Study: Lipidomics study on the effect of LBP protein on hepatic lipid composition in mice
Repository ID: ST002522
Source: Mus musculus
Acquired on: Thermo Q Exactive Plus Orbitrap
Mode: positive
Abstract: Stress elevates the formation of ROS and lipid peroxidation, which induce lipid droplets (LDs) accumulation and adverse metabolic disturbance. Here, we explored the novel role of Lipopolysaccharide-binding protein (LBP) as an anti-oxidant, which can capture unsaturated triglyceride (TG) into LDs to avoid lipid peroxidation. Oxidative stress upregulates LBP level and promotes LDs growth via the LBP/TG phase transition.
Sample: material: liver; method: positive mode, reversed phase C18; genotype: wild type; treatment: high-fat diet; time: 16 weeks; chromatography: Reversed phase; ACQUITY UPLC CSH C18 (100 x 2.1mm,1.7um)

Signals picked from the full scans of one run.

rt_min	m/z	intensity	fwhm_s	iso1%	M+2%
10.63	876.8038	1.2e6	12	-	-
10.63	791.6160	4.9e5	5	-	-
10.63	874.4915	4.8e5	9	-	-
10.63	301.5462	4.1e5	11	-	-
10.63	852.8037	3.8e5	9	64	-
10.63	890.4651	3.7e5	9	-	-
10.63	1602.0475	3.6e5	7	105	59
10.63	780.5552	3.5e5	31	-	-
10.63	818.6067	2.3e5	8	-	-
10.63	217.1961	1.7e5	41	-	-
10.63	269.2487	1.4e5	212	-	-
10.65	718.5782	1.2e6	8	41	-
10.65	880.5092	7.6e5	7	40	-
10.65	740.5603	2.8e5	5	-	-
10.65	710.5225	9.9e4	5	-	-
10.67	748.5892	1.7e6	8	42	-
10.67	662.5753	5.0e5	8	43	-
10.67	609.4560	3.8e5	7	-	-
10.67	617.5173	3.1e5	5	-	-
10.67	772.5855	2.0e5	11	-	-
10.67	339.2544	8.4e4	39	-	-
10.69	1482.9099	1.3e6	7	80	41
10.69	1504.8914	1.1e6	7	82	46
10.69	874.5758	7.4e5	7	56	46
10.69	926.5893	5.7e5	5	56	-
10.69	1499.9363	3.6e5	5	83	-
10.69	774.9312	2.8e5	5	-	-
10.69	209.1529	2.0e5	18	-	-
10.69	793.6228	1.5e5	7	-	-
10.69	239.1653	1.1e5	29	-	-
10.71	771.6407	5.0e5	8	46	-
10.71	847.1030	3.7e5	5	-	-
10.71	892.5605	3.5e5	5	45	-
10.71	971.5861	2.9e5	5	-	-
10.71	425.7868	2.5e5	5	-	-
10.71	912.5434	2.4e5	5	-	-
10.71	964.5596	1.9e5	7	-	-
10.71	840.5790	1.1e5	12	-	-
10.71	329.3258	1.1e5	108	-	-
10.71	544.4598	8.1e4	39	-	-
